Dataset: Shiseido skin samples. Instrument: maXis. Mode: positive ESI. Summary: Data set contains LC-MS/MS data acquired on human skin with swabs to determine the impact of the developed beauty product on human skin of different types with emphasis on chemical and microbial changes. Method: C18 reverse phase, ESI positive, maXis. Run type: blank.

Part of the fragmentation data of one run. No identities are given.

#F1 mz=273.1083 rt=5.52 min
Peak & ProductMz & INTENSITY \\
1 & 95.016 & 8 \\
2 & 118.058 & 11 \\
3 & 157.131 & 8 \\
4 & 229.061 & 8 \\
5 & 241.052 & 11 \\
6 & 255.192 & 12 \\
7 & 255.238 & 9 \\
8 & 256.242 & 7 \\
9 & 271.318 & 13 \\
10 & 273.111 & 100 \\

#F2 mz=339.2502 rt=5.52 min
Peak & ProductMz & INTENSITY \\
1 & 97.064 & 25 \\
2 & 191.108 & 24 \\
3 & 237.144 & 22 \\
4 & 299.061 & 22 \\
5 & 323.243 & 54 \\
6 & 332.156 & 23 \\
7 & 337.071 & 71 \\
8 & 337.103 & 100 \\
9 & 337.243 & 53 \\
10 & 339.251 & 23 \\

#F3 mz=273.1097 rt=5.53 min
Peak & ProductMz & INTENSITY \\
1 & 175.028 & 9 \\
2 & 189.076 & 6 \\
3 & 211.206 & 14 \\
4 & 211.954 & 14 \\
5 & 216.889 & 4 \\
6 & 226.081 & 8 \\
7 & 253.180 & 11 \\
8 & 255.192 & 6 \\
9 & 256.261 & 13 \\
10 & 273.108 & 100 \\

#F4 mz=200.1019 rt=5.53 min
Peak & ProductMz & INTENSITY \\
1 & 115.006 & 16 \\
2 & 158.005 & 16 \\
3 & 159.072 & 30 \\
4 & 165.166 & 50 \\
5 & 170.080 & 20 \\
6 & 177.088 & 40 \\
7 & 181.162 & 12 \\
8 & 186.089 & 100 \\
9 & 188.126 & 14 \\
10 & 195.964 & 20 \\

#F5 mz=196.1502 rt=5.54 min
Peak & ProductMz & INTENSITY \\
1 & 91.055 & 26 \\
2 & 117.075 & 32 \\
3 & 137.134 & 28 \\
4 & 140.954 & 24 \\
5 & 147.076 & 25 \\
6 & 167.072 & 76 \\
7 & 176.984 & 29 \\
8 & 177.082 & 100 \\
9 & 178.154 & 35 \\
10 & 186.096 & 30 \\

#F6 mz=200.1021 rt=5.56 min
Peak & ProductMz & INTENSITY \\
1 & 99.113 & 64 \\
2 & 100.132 & 48 \\
3 & 156.079 & 100 \\
4 & 167.968 & 54 \\
5 & 168.080 & 82 \\
6 & 171.012 & 51 \\
7 & 176.032 & 84 \\
8 & 177.086 & 92 \\
9 & 181.153 & 33 \\
10 & 186.089 & 61 \\

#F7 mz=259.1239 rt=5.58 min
Peak & ProductMz & INTENSITY \\
1 & 131.086 & 14 \\
2 & 147.061 & 15 \\
3 & 155.086 & 12 \\
4 & 167.068 & 23 \\
5 & 169.147 & 10 \\
6 & 197.136 & 12 \\
7 & 199.169 & 19 \\
8 & 257.096 & 17 \\
9 & 259.127 & 100 \\

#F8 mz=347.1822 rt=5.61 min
Peak & ProductMz & INTENSITY \\
1 & 149.096 & 12 \\
2 & 199.187 & 12 \\
3 & 221.929 & 12 \\
4 & 283.206 & 11 \\
5 & 325.987 & 14 \\
6 & 327.270 & 29 \\
7 & 329.210 & 11 \\
8 & 329.271 & 11 \\
9 & 331.299 & 27 \\
10 & 347.184 & 100 \\

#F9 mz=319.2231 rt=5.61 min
Peak & ProductMz & INTENSITY \\
1 & 143.062 & 65 \\
2 & 201.062 & 65 \\
3 & 235.237 & 100 \\
4 & 249.132 & 73 \\
5 & 257.113 & 74 \\
6 & 271.199 & 75 \\
7 & 286.179 & 68 \\
8 & 299.251 & 72 \\
9 & 317.115 & 82 \\
10 & 317.177 & 80 \\

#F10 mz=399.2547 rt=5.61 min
Peak & ProductMz & INTENSITY \\
1 & 168.107 & 20 \\
2 & 201.007 & 24 \\
3 & 215.076 & 22 \\
4 & 257.128 & 24 \\
5 & 285.147 & 25 \\
6 & 311.197 & 22 \\
7 & 363.125 & 23 \\
8 & 397.240 & 94 \\
9 & 397.331 & 35 \\
10 & 399.251 & 100 \\

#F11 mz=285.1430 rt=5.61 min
Peak & ProductMz & INTENSITY \\
1 & 149.137 & 100 \\
2 & 157.095 & 25 \\
3 & 165.163 & 65 \\
4 & 179.077 & 51 \\
5 & 197.134 & 35 \\
6 & 205.183 & 37 \\
7 & 239.089 & 54 \\
8 & 269.170 & 35 \\
9 & 282.076 & 59 \\
10 & 283.264 & 61 \\

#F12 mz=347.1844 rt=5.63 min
Peak & ProductMz & INTENSITY \\
1 & 159.097 & 22 \\
2 & 167.093 & 20 \\
3 & 175.033 & 20 \\
4 & 282.885 & 20 \\
5 & 287.153 & 30 \\
6 & 291.139 & 26 \\
7 & 291.250 & 19 \\
8 & 327.277 & 32 \\
9 & 331.309 & 22 \\
10 & 347.182 & 100 \\

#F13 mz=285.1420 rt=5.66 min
Peak & ProductMz & INTENSITY \\
1 & 83.083 & 26 \\
2 & 95.053 & 24 \\
3 & 97.104 & 24 \\
4 & 159.080 & 25 \\
5 & 239.218 & 21 \\
6 & 244.155 & 30 \\
7 & 268.170 & 34 \\
8 & 278.098 & 23 \\
9 & 283.260 & 46 \\
10 & 285.146 & 100 \\

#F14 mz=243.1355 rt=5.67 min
Peak & ProductMz & INTENSITY \\
1 & 162.092 & 5 \\
2 & 189.128 & 3 \\
3 & 193.941 & 3 \\
4 & 201.127 & 2 \\
5 & 224.205 & 3 \\
6 & 226.078 & 4 \\
7 & 226.128 & 3 \\
8 & 227.203 & 12 \\
9 & 231.158 & 5 \\
10 & 243.134 & 100 \\

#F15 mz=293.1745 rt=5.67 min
Peak & ProductMz & INTENSITY \\
1 & 165.088 & 12 \\
2 & 191.112 & 17 \\
3 & 194.917 & 15 \\
4 & 213.122 & 14 \\
5 & 219.177 & 12 \\
6 & 250.191 & 13 \\
7 & 265.175 & 12 \\
8 & 269.920 & 12 \\
9 & 291.267 & 17 \\
10 & 293.177 & 100 \\

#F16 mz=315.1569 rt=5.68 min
Peak & ProductMz & INTENSITY \\
1 & 96.055 & 18 \\
2 & 149.059 & 27 \\
3 & 187.109 & 42 \\
4 & 251.201 & 18 \\
5 & 271.180 & 20 \\
6 & 279.231 & 17 \\
7 & 296.228 & 33 \\
8 & 299.108 & 17 \\
9 & 313.130 & 17 \\
10 & 315.157 & 100 \\

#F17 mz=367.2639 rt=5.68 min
Peak & ProductMz & INTENSITY \\
1 & 125.021 & 6 \\
2 & 163.932 & 17 \\
3 & 232.991 & 7 \\
4 & 252.135 & 9 \\
5 & 330.315 & 12 \\
6 & 331.182 & 9 \\
7 & 345.142 & 16 \\
8 & 345.208 & 7 \\
9 & 365.137 & 10 \\
10 & 367.260 & 100 \\

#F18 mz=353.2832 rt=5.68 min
Peak & ProductMz & INTENSITY \\
1 & 117.074 & 84 \\
2 & 132.101 & 96 \\
3 & 159.025 & 96 \\
4 & 196.974 & 87 \\
5 & 222.910 & 65 \\
6 & 225.141 & 89 \\
7 & 237.146 & 74 \\
8 & 247.169 & 84 \\
9 & 267.191 & 71 \\
10 & 351.308 & 100 \\

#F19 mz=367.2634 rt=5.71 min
Peak & ProductMz & INTENSITY \\
1 & 149.060 & 12 \\
2 & 194.916 & 16 \\
3 & 209.035 & 10 \\
4 & 211.169 & 14 \\
5 & 252.065 & 11 \\
6 & 259.132 & 12 \\
7 & 343.166 & 17 \\
8 & 365.136 & 13 \\
9 & 365.254 & 10 \\
10 & 367.267 & 100 \\

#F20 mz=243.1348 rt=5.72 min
Peak & ProductMz & INTENSITY \\
1 & 93.069 & 7 \\
2 & 109.103 & 6 \\
3 & 152.988 & 6 \\
4 & 165.076 & 5 \\
5 & 197.106 & 6 \\
6 & 211.086 & 6 \\
7 & 220.051 & 6 \\
8 & 225.182 & 4 \\
9 & 225.219 & 5 \\
10 & 243.134 & 100 \\

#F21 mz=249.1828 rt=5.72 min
Peak & ProductMz & INTENSITY \\
1 & 100.989 & 25 \\
2 & 109.102 & 19 \\
3 & 115.127 & 24 \\
4 & 195.070 & 19 \\
5 & 203.102 & 14 \\
6 & 215.075 & 7 \\
7 & 216.122 & 9 \\
8 & 245.106 & 14 \\
9 & 247.235 & 20 \\
10 & 249.180 & 100 \\

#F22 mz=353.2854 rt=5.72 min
Peak & ProductMz & INTENSITY \\
1 & 79.021 & 34 \\
2 & 157.101 & 33 \\
3 & 183.078 & 29 \\
4 & 247.245 & 31 \\
5 & 313.286 & 29 \\
6 & 323.013 & 33 \\
7 & 329.286 & 27 \\
8 & 331.306 & 100 \\
9 & 335.168 & 31 \\
10 & 351.212 & 44 \\

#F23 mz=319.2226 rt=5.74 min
Peak & ProductMz & INTENSITY \\
1 & 111.112 & 7 \\
2 & 200.955 & 10 \\
3 & 232.930 & 19 \\
4 & 247.171 & 10 \\
5 & 299.197 & 17 \\
6 & 302.106 & 16 \\
7 & 306.776 & 3 \\
8 & 307.238 & 2 \\
9 & 317.167 & 7 \\
10 & 319.219 & 100 \\

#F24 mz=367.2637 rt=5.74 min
Peak & ProductMz & INTENSITY \\
1 & 218.957 & 15 \\
2 & 226.012 & 17 \\
3 & 233.233 & 17 \\
4 & 235.135 & 17 \\
5 & 251.196 & 19 \\
6 & 309.145 & 22 \\
7 & 330.275 & 14 \\
8 & 344.032 & 16 \\
9 & 358.016 & 18 \\
10 & 367.262 & 100 \\

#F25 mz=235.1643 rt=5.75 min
Peak & ProductMz & INTENSITY \\
1 & 124.089 & 56 \\
2 & 133.105 & 71 \\
3 & 151.120 & 46 \\
4 & 167.059 & 66 \\
5 & 169.034 & 47 \\
6 & 176.074 & 55 \\
7 & 179.109 & 34 \\
8 & 184.117 & 58 \\
9 & 204.144 & 49 \\
10 & 221.150 & 100 \\

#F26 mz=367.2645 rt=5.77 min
Peak & ProductMz & INTENSITY \\
1 & 136.852 & 12 \\
2 & 165.054 & 16 \\
3 & 181.156 & 10 \\
4 & 250.942 & 19 \\
5 & 308.918 & 24 \\
6 & 327.195 & 17 \\
7 & 337.065 & 21 \\
8 & 349.259 & 28 \\
9 & 351.236 & 16 \\
10 & 367.260 & 100 \\

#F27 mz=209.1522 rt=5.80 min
Peak & ProductMz & INTENSITY \\
1 & 149.056 & 9 \\
2 & 178.065 & 14 \\
3 & 194.100 & 86 \\
4 & 209.153 & 100 \\

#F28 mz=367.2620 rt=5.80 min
Peak & ProductMz & INTENSITY \\
1 & 101.073 & 81 \\
2 & 325.275 & 56 \\
3 & 334.016 & 59 \\
4 & 346.050 & 81 \\
5 & 347.161 & 52 \\
6 & 349.230 & 59 \\
7 & 365.004 & 57 \\
8 & 365.133 & 93 \\
9 & 365.168 & 52 \\
10 & 365.238 & 100 \\

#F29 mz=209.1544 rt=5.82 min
Peak & ProductMz & INTENSITY \\
1 & 95.087 & 14 \\
2 & 143.999 & 11 \\
3 & 160.102 & 12 \\
4 & 162.000 & 7 \\
5 & 166.099 & 12 \\
6 & 167.128 & 11 \\
7 & 177.109 & 15 \\
8 & 194.095 & 31 \\
9 & 209.155 & 100 \\

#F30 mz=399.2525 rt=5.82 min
Peak & ProductMz & INTENSITY \\
1 & 99.986 & 12 \\
2 & 114.014 & 13 \\
3 & 223.929 & 11 \\
4 & 253.023 & 13 \\
5 & 277.214 & 14 \\
6 & 296.296 & 100 \\
7 & 379.306 & 13 \\
8 & 397.241 & 17 \\
9 & 397.325 & 35 \\
10 & 399.250 & 43 \\
